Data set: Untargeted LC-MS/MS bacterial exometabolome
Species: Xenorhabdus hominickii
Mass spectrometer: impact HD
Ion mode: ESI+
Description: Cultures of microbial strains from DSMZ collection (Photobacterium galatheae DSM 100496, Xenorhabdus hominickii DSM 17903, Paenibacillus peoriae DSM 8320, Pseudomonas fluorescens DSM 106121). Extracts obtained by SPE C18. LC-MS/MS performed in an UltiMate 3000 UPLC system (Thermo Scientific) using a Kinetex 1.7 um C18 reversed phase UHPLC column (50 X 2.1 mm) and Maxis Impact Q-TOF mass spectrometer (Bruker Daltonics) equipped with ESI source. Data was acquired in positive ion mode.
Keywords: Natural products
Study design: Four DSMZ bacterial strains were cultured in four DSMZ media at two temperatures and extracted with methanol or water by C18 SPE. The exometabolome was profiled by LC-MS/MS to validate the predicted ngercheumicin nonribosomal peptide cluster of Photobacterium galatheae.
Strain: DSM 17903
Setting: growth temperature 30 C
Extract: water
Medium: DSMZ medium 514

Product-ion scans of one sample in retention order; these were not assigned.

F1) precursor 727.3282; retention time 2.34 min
86.0121  13
145.0240  4
155.0467  7
169.1006  5
171.0445  8
173.0611  6
189.0577  100
190.0607  9
203.0751  6
254.1303  6
286.1206  6
300.1017  7
341.1696  5
369.2005  8
373.1600  12
383.1830  16
440.2062  7
506.2290  9
506.7331  5
527.2400  6
548.7704  5
555.2374  8
562.7716  6
612.2622  5
656.8176  5
657.3151  5
725.3538  6
727.3282  13

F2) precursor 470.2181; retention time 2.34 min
70.0127  13
86.0112  16
86.0489  15
127.0464  31
129.0624  7
132.0264  5
141.0285  7
143.0468  5
143.0814  6
155.0470  35
155.0836  5
159.0416  10
169.0284  6
171.0442  12
173.0586  7
183.0821  6
187.0772  26
189.0582  100
190.0583  11
201.0971  16
205.0558  6
217.0554  5
226.0944  6
229.1285  7
244.1074  20
268.1086  6
302.1195  17
387.6505  5

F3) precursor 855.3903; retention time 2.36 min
155.0466  11
189.0567  5
226.0943  10
283.1220  7
288.1002  33
289.1029  5
343.1464  7
345.1258  29
412.1747  6
438.1888  5
440.2004  4
483.2520  8
493.2336  7
511.2465  28
512.2465  7
513.2258  57
514.2299  17
540.2759  6
550.2597  8
568.2702  36
569.2717  9
570.2508  58
571.2525  17
669.3210  21
670.3219  6
780.3566  4
837.3793  6
855.3915  100

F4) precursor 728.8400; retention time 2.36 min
86.0128  4
86.0494  4
155.0463  5
189.0580  100
190.0598  11
300.1011  7
301.0977  4
369.2019  6
373.1614  4
383.1824  11
426.1562  4
440.2038  5
506.2269  6
506.7257  6
527.2416  6
555.2352  13
556.2435  4
562.7716  5
563.2710  5
612.2573  7
614.2844  5
634.7990  6
656.8135  9
657.3143  7
725.3441  6
726.3509  5
727.3295  20
728.8420  7

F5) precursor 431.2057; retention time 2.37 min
70.0124  25
83.9951  5
86.0487  100
102.0091  6
110.0278  5
111.9981  5
115.0072  8
116.0287  85
127.0468  7
129.0650  6
130.0130  6
131.0429  14
141.0282  10
141.0671  5
155.0466  13
157.0265  64
157.0627  5
158.0348  5
159.0416  15
173.0599  5
175.0403  61
176.0445  8
187.0413  4
201.0957  7
203.0385  67
229.1320  16
270.1240  8
288.0995  7

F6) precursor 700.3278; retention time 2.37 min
86.0114  6
127.0461  7
132.0278  6
155.0461  8
171.0448  10
173.0613  6
189.0579  100
190.0588  9
201.0602  5
242.0903  8
268.1071  8
288.1383  16
300.1057  6
318.1152  6
412.1756  6
415.1733  15
472.2011  7
549.7435  8
585.2527  14
592.7910  5
606.2900  9
606.7948  6
627.2890  19
627.7902  11
628.2911  7
697.3529  6
698.3376  64
700.3307  25

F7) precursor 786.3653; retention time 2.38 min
127.0463  13
155.0477  31
171.0442  15
187.0781  14
189.0578  29
226.0941  13
242.0899  19
244.1058  39
260.1036  32
263.0887  11
286.0800  21
286.1205  12
300.1040  17
301.1342  22
355.1078  11
373.1213  22
379.1511  13
397.1651  12
430.1870  37
436.1748  12
456.2025  14
458.2158  17
468.2018  11
486.2167  28
543.2356  20
615.2333  12
784.3430  14
786.3682  100

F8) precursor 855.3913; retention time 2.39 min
155.0478  15
189.0583  12
226.0932  13
283.1209  7
286.1242  8
288.1024  27
325.1754  6
343.1428  8
345.1267  26
346.1269  7
483.2483  9
493.2336  10
495.2134  6
511.2472  40
512.2498  11
513.2259  48
514.2303  12
540.2714  8
550.2570  7
568.2693  36
569.2734  13
570.2498  58
571.2540  16
669.3205  19
670.3223  7
837.3812  7
853.4048  10
855.3909  100

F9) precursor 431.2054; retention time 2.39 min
70.0117  8
84.0318  5
86.0115  8
86.0482  100
87.0520  6
110.0300  7
115.0090  14
116.0292  77
117.0315  7
127.0469  11
129.0632  10
130.0125  6
131.0419  16
132.0262  10
141.0309  7
155.0463  7
157.0267  78
157.0643  7
158.0296  12
173.0608  10
175.0407  67
176.0436  9
187.0415  8
201.0947  7
203.0390  53
204.0424  10
217.0929  6
229.1315  20

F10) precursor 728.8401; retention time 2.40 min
155.0467  12
171.0430  9
187.0789  22
189.0580  100
190.0610  9
201.0585  10
244.1075  22
268.1093  8
286.1230  11
300.1013  9
301.0977  14
369.2026  14
373.1245  38
383.1828  23
440.2036  20
458.2161  22
459.2211  8
486.2167  34
525.2260  9
527.2437  12
543.2457  16
555.2417  21
556.2422  8
612.2687  14
711.3330  9
725.3491  22
726.3553  13
727.3273  50

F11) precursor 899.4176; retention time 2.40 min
171.0456  8
187.0774  9
189.0565  11
244.1062  5
337.1414  4
355.1480  7
371.1433  12
412.1718  7
428.1686  5
472.1916  5
513.2304  4
523.2119  5
541.2227  46
542.2253  11
559.2321  9
561.2328  5
616.2505  5
652.2740  4
683.3405  7
693.3266  5
711.3326  42
712.3433  10
713.3347  5
729.3065  100
730.3109  39
731.3182  9
896.4174  5
899.4193  70

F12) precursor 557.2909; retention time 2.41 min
70.0147  4
86.0127  6
86.0484  8
116.0286  11
127.0468  28
129.0631  28
148.0258  5
155.0475  33
157.0638  18
171.0446  14
171.0796  5
183.0472  4
187.0440  6
187.0798  13
189.0578  15
199.0801  5
227.0776  6
229.1306  6
245.0904  100
246.0930  10
247.0927  5
256.1094  7
284.1063  10
302.1199  48
303.1230  9
313.1729  5
401.1946  10
557.2919  5

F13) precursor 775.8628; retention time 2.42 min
70.0122  9
127.0467  16
155.0466  34
186.0946  13
187.0781  100
188.0797  9
189.0595  10
226.0923  10
244.1063  55
245.1096  10
272.1419  12
288.1377  20
329.1685  19
396.1790  7
412.2090  28
428.1685  9
436.1757  11
446.1813  10
469.2308  7
487.2104  8
582.2861  20
654.2947  8
679.3418  26
680.3412  12
682.8123  8
686.3099  10
736.3629  17
775.8633  85

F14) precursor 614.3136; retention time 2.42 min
70.0134  8
72.0296  7
127.0472  24
129.0627  20
155.0473  55
156.0494  6
157.0629  14
171.0446  17
187.0438  14
199.0784  10
205.0565  8
227.0791  14
244.1073  7
245.0901  8
247.0885  9
256.1048  6
256.1446  10
284.1056  40
300.1039  12
302.1175  100
303.1216  10
313.1716  9
341.1289  8
359.1432  68
360.1463  9
383.1830  6
458.2179  29
614.3146  13

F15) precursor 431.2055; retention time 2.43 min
70.0131  10
83.9963  21
86.0134  25
86.0485  96
87.0527  10
102.0136  7
110.0282  14
115.0082  18
116.0292  100
129.0640  14
131.0429  8
132.0267  28
157.0276  55
159.0417  11
171.0420  9
173.0265  7
173.0605  18
175.0398  61
176.0445  11
197.0605  7
197.1009  22
201.0967  10
203.0395  78
205.0513  11
229.1311  11
270.1230  11
316.1311  11
322.1215  9

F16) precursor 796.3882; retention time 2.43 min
127.0467  8
129.0627  14
155.0472  22
171.0444  13
187.0775  16
189.0562  12
242.0887  8
260.1000  8
266.0956  9
268.1120  12
300.0999  17
329.1694  9
333.1397  9
341.1380  8
343.1454  8
357.1645  26
379.1507  12
421.2102  13
440.2079  12
454.2214  57
455.2214  18
468.2032  9
511.2454  21
565.2244  9
610.2825  10
725.3476  10
794.3286  8
796.3892  100

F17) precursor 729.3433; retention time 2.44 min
116.0278  18
127.0476  36
155.0473  63
171.0447  32
173.0604  18
187.0779  100
189.0577  67
244.1074  55
245.0937  23
284.1049  18
286.0870  21
286.1204  32
302.1156  27
341.1717  17
357.1265  29
357.2033  31
373.1235  51
375.1388  54
399.1813  23
456.2408  20
458.2147  18
486.2142  30
488.2294  32
527.2427  20
545.2466  23
555.2349  25
727.3326  39
729.3425  60

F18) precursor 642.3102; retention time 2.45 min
70.0124  6
86.0116  4
127.0477  5
143.0450  5
155.0470  15
159.0442  6
171.0446  25
183.1190  14
187.0415  6
189.0572  4
211.1179  10
240.1481  3
268.1104  15
268.1447  6
286.1236  7
286.1574  53
287.1605  7
343.1848  11
344.1857  3
353.2068  27
354.2104  6
357.1231  3
381.2022  19
382.2027  4
456.2386  100
457.2415  25
567.2797  4
642.3113  3

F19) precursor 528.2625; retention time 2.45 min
70.0133  10
86.0121  10
102.0090  4
127.0479  33
129.0618  5
155.0474  43
171.0447  10
173.0599  5
183.1188  6
197.0643  13
215.0766  12
225.0623  38
226.0664  6
229.1307  100
230.1340  12
240.1492  7
243.0736  5
286.1219  5
286.1572  42
287.1609  8
351.1530  9
379.1531  5
399.2139  18
400.2184  4
409.1993  4
464.2450  7
510.2491  6
528.2604  10

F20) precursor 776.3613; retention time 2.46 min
70.0126  9
155.0484  10
187.0780  37
189.0572  7
215.1142  6
242.0907  7
244.1074  17
260.1025  8
266.0925  9
272.1401  14
286.1217  13
300.1010  10
329.1669  10
397.1620  8
436.1733  19
467.1801  7
485.1918  10
491.1715  11
503.2048  9
560.2251  8
565.2204  10
644.2909  8
773.2936  100
773.7957  75
774.2964  37
774.3685  60
774.8023  16
776.3654  23

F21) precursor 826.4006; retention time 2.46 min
70.0144  6
127.0455  5
155.0469  6
171.0458  9
173.0607  5
187.0774  6
203.0759  5
244.1069  7
260.1031  5
355.1465  6
371.1399  8
414.1904  4
415.1739  17
428.1745  8
472.1992  9
485.1945  4
523.2083  5
528.2590  5
541.2225  16
542.2263  5
543.2338  5
600.2571  7
626.3111  10
654.3108  25
655.3145  11
713.3176  9
714.3087  6
826.4014  100

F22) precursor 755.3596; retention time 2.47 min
70.0131  13
155.0469  24
165.0689  10
171.0441  26
187.0785  73
244.1075  28
266.0930  23
268.1099  14
272.1036  12
300.1024  55
318.1135  16
333.1426  27
345.1641  14
379.1515  21
397.1627  31
399.1768  13
401.1559  11
408.1778  16
415.1727  83
416.1777  17
436.1744  38
454.2210  10
565.2219  21
585.2503  100
586.2535  33
599.2300  13
644.2905  27
755.3625  15

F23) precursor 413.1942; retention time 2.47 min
70.0136  21
84.0336  8
86.0117  22
86.0478  32
91.0079  8
102.0132  10
110.0292  10
116.0293  14
127.0476  8
132.0278  100
132.0623  8
133.0307  11
136.0378  69
137.0418  11
141.0278  7
143.0818  8
147.0090  7
155.0478  9
159.0397  10
166.0249  7
197.1004  11
201.0964  11
209.0694  7
215.1182  7
227.0797  7
241.1324  7
247.1048  9
254.1248  8

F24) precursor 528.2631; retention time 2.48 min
70.0133  12
86.0123  14
127.0477  41
143.0456  5
155.0475  59
156.0494  5
171.0450  10
173.0606  4
183.1200  4
197.0642  15
207.0508  4
215.0772  13
225.0626  40
226.0662  6
229.1308  100
230.1351  13
240.1477  9
243.0749  6
286.1235  5
286.1577  47
287.1623  7
351.1538  12
379.1504  5
399.2161  21
400.2161  4
464.2451  7
510.2511  4
528.2616  9

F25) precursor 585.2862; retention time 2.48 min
70.0126  3
86.0121  3
102.0099  3
127.0475  6
132.0282  3
141.0288  3
143.0448  5
155.0473  13
159.0425  7
171.0447  19
187.0427  5
189.0576  7
229.1307  100
230.1334  13
268.1084  6
286.1210  12
286.1582  26
287.1608  4
353.2045  7
381.2030  4
399.2141  100
400.2165  21
401.2185  4

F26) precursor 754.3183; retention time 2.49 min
127.0472  10
155.0473  15
171.0448  18
187.0788  69
188.0807  9
244.1066  30
266.0940  11
300.1023  49
333.1420  22
345.1627  17
357.1658  10
379.1472  15
397.1601  27
401.1573  13
408.1779  12
415.1734  40
416.1762  10
436.1749  28
437.1811  10
511.2474  11
537.2245  9
565.2231  45
566.2229  18
585.2513  100
586.2537  18
599.2288  11
644.2886  29
645.2900  10

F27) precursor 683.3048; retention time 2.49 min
70.0129  6
102.0108  7
127.0469  19
155.0474  25
171.0454  7
173.0256  8
173.0599  7
187.0400  7
187.0788  100
188.0809  15
189.0580  13
244.1076  42
245.1120  8
268.1121  8
302.0818  13
373.1208  9
412.2111  15
430.1480  8
436.2119  11
473.1912  6
493.2345  19
501.1859  7
550.2604  10
582.2905  11
622.0314  7
630.2380  9
631.2479  7
679.3434  16

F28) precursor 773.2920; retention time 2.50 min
155.0470  28
187.0789  51
189.0570  26
215.1120  25
244.1073  34
266.0949  15
272.1401  34
286.1219  33
300.1031  15
333.1391  16
345.1661  16
371.2210  15
399.2149  13
414.1886  13
436.1758  25
467.1851  15
475.2056  16
485.1959  26
503.2051  27
542.2220  13
560.2277  16
565.2205  21
566.2263  13
644.2914  26
769.3772  17
770.3818  32
771.3726  20
773.2908  100

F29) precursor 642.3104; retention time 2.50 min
70.0127  16
127.0468  17
143.0463  15
155.0476  15
171.0457  37
183.1169  15
184.0765  13
187.0777  12
189.0569  27
211.1191  26
212.0768  67
213.0615  13
229.1312  17
230.0900  11
268.1112  20
268.1447  10
284.1023  16
286.1207  11
286.1588  60
327.1516  54
328.1539  11
343.1824  18
353.2057  32
381.2049  17
399.2159  10
456.2383  100
457.2436  33
642.3082  17

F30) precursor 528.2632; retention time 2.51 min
70.0126  15
86.0122  16
102.0103  5
127.0474  39
128.0514  4
155.0475  50
171.0441  10
173.0619  6
183.1194  4
197.0634  23
215.0779  9
225.0625  34
226.0649  5
229.1310  100
230.1340  12
240.1476  9
243.0742  5
269.1302  5
286.1219  4
286.1582  52
287.1604  8
351.1552  9
379.1489  4
399.2148  19
400.2162  4
464.2456  7
510.2545  5
528.2640  10

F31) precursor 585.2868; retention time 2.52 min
70.0123  6
86.0115  14
86.0481  10
143.0453  11
143.0814  7
155.0480  16
159.0431  7
171.0449  36
183.0819  13
187.0421  6
189.0576  56
201.0955  20
205.0544  9
211.0810  22
229.0938  8
229.1308  98
230.1336  11
240.1108  10
268.1096  23
270.1616  6
286.1219  47
286.1574  28
318.1145  92
319.1188  13
353.2045  9
371.2181  13
399.2151  100
400.2177  23

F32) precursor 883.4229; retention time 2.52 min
171.0460  9
173.0618  6
189.0585  6
337.1351  4
355.1493  12
371.1441  14
394.1605  5
412.1753  8
429.2056  5
513.2249  6
523.2061  4
525.2605  4
541.2234  57
542.2254  17
543.2378  17
544.2452  4
600.2659  4
671.3310  4
683.3395  9
684.3364  4
693.3316  6
695.2990  4
711.3341  44
712.3376  20
713.3143  100
714.3171  34
715.3233  11
883.4248  70

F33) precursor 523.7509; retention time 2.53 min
70.0132  26
84.0313  9
86.0126  11
86.0491  13
102.0111  8
127.0473  26
129.0638  14
155.0479  49
171.0485  9
189.0580  13
197.0649  13
199.0790  11
215.0773  19
217.0937  100
218.0964  16
225.0618  32
229.1306  96
240.1494  14
244.0700  13
244.1095  14
245.0928  16
286.1568  61
351.1550  28
359.1058  9
379.1513  10
399.2124  23
464.2444  9
510.2521  14

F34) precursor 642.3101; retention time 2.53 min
86.0486  11
159.0438  10
171.0803  6
184.0789  18
187.0417  25
189.0579  76
203.0401  7
212.0772  100
213.0756  12
227.1152  9
228.1109  6
230.0900  12
244.0709  9
255.1135  17
286.1230  15
302.1551  8
310.1226  12
315.1524  6
316.1353  6
327.1515  77
328.1545  12
329.1664  6
343.1478  43
354.1895  12
357.1646  18
428.2419  35
456.2383  35
457.2423  7

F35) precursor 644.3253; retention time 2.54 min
86.0485  14
159.0422  9
167.0500  8
184.0783  18
187.0417  36
189.0579  90
190.0607  7
203.0392  8
212.0770  100
213.0645  10
213.0755  11
227.1140  8
228.1108  6
230.0899  14
255.1130  24
286.1214  18
310.1238  11
316.1354  8
327.1521  93
328.1548  14
343.1478  45
344.1506  8
354.1896  13
357.1635  20
428.2426  35
429.2447  9
456.2392  30
457.2412  9

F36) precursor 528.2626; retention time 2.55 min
70.0130  9
86.0125  13
102.0112  8
127.0473  37
128.0501  4
143.0456  5
155.0472  52
156.0498  6
171.0439  11
173.0595  4
183.1185  6
197.0647  14
215.0776  11
225.0638  31
226.0661  4
229.1307  100
230.1339  12
240.1477  12
243.0768  6
268.1447  4
286.1581  52
287.1587  7
351.1537  7
379.1518  4
399.2153  16
464.2472  4
511.2568  4
528.2626  7

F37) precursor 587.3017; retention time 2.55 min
86.0119  15
86.0482  11
127.0481  4
143.0451  10
143.0814  4
155.0466  7
159.0431  4
171.0446  26
183.0830  4
187.0442  4
187.0784  3
189.0580  20
201.0972  7
205.0565  10
211.0803  5
229.0961  7
229.1307  43
230.1319  4
268.1095  6
286.1205  14
286.1590  12
300.0988  5
318.1139  100
319.1164  14
344.1667  4
399.2141  36
400.2148  6
587.3019  5

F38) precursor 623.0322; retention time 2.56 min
289.9241  4
331.9393  7
351.9472  6
353.9446  5
393.9607  15
413.9694  11
415.9621  11
455.9817  13
457.9744  5
475.9879  19
477.9826  34
478.9868  4
540.0025  78
541.0050  9
558.0142  26
623.0331  100

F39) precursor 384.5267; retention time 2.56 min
70.0127  36
83.9958  18
86.0487  16
101.0259  34
110.0286  100
127.0469  21
132.0266  11
138.0323  13
143.0809  12
155.0563  40
155.0839  11
166.0288  12
183.1175  24
199.0825  16
207.0980  20
215.1147  61
216.1160  16
217.0926  41
235.0977  38
237.1061  27
249.0776  11
259.1153  53
266.1051  83
272.1400  11
296.1433  11
315.1391  35
345.1547  11
363.1670  60

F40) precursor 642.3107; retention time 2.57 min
70.0128  6
86.0485  14
116.0290  5
159.0430  8
167.0493  8
184.0786  16
187.0421  15
189.0584  46
196.0329  7
203.0389  8
212.0770  100
213.0637  14
227.1159  6
230.0892  13
255.1125  11
286.1206  8
300.1024  6
310.1236  11
314.1557  6
316.1347  9
327.1521  80
328.1557  16
343.1491  19
354.1894  5
357.1643  7
413.1965  4
428.2430  15
456.2400  14

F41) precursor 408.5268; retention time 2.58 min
83.9958  70
86.0487  64
101.0272  22
102.0108  87
110.0278  100
116.0291  81
120.0411  17
129.0631  62
131.0795  16
136.0381  87
139.0135  16
156.0424  30
166.0276  16
181.0299  56
197.1003  43
199.0438  44
201.0953  37
217.0558  41
226.0961  20
227.0421  29
235.0960  41
244.1072  44
245.0544  42
247.1077  23
251.1292  40
253.1079  50
355.1519  16
360.6772  20

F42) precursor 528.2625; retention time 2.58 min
70.0127  12
86.0117  13
86.0468  7
127.0469  31
132.0265  8
155.0475  50
156.0464  6
171.0450  9
173.0594  7
183.1203  6
189.0575  14
197.0648  10
215.0787  14
215.1124  7
217.0570  8
225.0627  31
229.1300  100
230.1316  10
240.1469  7
268.1100  6
286.1222  8
286.1574  51
287.1594  10
298.1237  6
351.1545  12
399.2139  17
464.2462  8
528.2608  12

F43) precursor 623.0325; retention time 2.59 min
289.9256  4
331.9388  6
351.9436  6
353.9417  5
393.9602  12
413.9677  9
415.9635  11
455.9803  16
457.9742  4
475.9870  17
477.9834  33
540.0024  78
541.0064  9
558.0141  29
623.0314  100

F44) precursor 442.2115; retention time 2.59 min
74.0085  23
83.9950  32
86.0482  44
101.0269  27
102.0108  40
110.0279  46
116.0287  49
129.0636  37
140.0341  31
156.0419  23
166.0295  16
168.0331  21
181.0313  20
185.0608  20
197.1021  19
199.0439  24
203.0757  100
213.0605  20
215.1125  17
217.0559  62
227.0417  29
231.0722  27
235.0955  25
244.1062  20
245.0534  72
251.1290  19
253.1076  34
313.0885  16

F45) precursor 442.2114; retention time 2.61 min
70.0128  28
74.0091  25
83.9952  28
86.0482  57
101.0257  27
102.0106  61
110.0285  85
116.0294  52
129.0628  42
140.0342  46
156.0438  24
166.0271  24
181.0295  30
185.0621  23
197.1001  26
199.0440  29
203.0751  100
213.0971  19
217.0547  79
227.0422  30
231.0740  29
235.0944  44
244.1068  27
245.0549  91
251.1275  21
253.1086  45
339.1902  19
346.1129  24

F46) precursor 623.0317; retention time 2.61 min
289.9242  4
291.9200  5
331.9389  9
351.9448  6
353.9431  5
393.9605  15
413.9693  10
415.9629  10
455.9814  16
457.9760  6
475.9871  17
477.9830  33
540.0028  82
541.0034  9
558.0134  26
623.0327  100

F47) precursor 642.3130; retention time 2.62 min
70.0127  31
86.0482  22
110.0278  15
143.0441  17
155.0473  31
171.0448  35
189.0576  34
203.0370  15
212.0780  36
213.0779  15
217.0929  51
229.1323  31
235.0950  25
269.0889  39
286.1231  16
314.1559  100
315.1570  18
318.1142  45
327.1537  44
339.1541  15
357.1610  15
363.1672  22
396.1745  22
397.1550  28
415.1734  50
481.2694  17
509.2695  22
585.2476  30

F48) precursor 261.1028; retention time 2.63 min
70.0124  8
86.0111  9
98.9303  100
102.9243  3
103.0086  5
110.0288  8
114.0138  9
116.9448  60
120.0401  31
120.9375  4
134.9587  26
137.0397  4
139.9646  6
152.9706  12
170.0380  12
170.0618  3
176.9767  6
194.9881  4
233.1058  4

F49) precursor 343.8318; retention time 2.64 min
70.0131  26
84.0324  28
86.0483  7
92.9980  5
110.0289  100
111.0316  11
120.0397  19
129.0643  22
130.0478  7
147.0775  23
155.0579  9
155.0706  8
163.0436  10
167.0844  7
181.0683  5
217.1064  11
227.1109  6
229.1311  7
240.1065  17
244.1428  37
245.1423  6
248.1275  6
249.1105  6
266.1416  14
274.1329  7
288.1341  8
313.1688  7
341.1668  15

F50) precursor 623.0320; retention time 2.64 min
264.1226  5
289.9253  5
291.9207  4
331.9395  7
351.9443  6
393.9598  17
413.9672  13
415.9635  12
434.2042  4
455.9790  12
457.9748  4
475.9878  15
477.9834  35
478.9789  4
540.0025  82
541.0071  10
558.0130  29
559.0164  4
623.0317  100

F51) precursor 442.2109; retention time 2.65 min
83.9961  33
86.0123  23
86.0476  26
102.0111  71
110.0286  86
116.0292  70
129.0622  23
140.0339  38
141.0306  17
156.0429  28
159.0444  45
181.0278  34
185.0622  39
187.0405  26
199.0439  25
203.0778  100
213.0605  34
213.0957  25
215.1121  21
217.0574  76
226.0959  20
227.0469  18
231.0744  34
235.0939  57
244.1055  44
245.0554  99
253.1088  40
374.1064  29
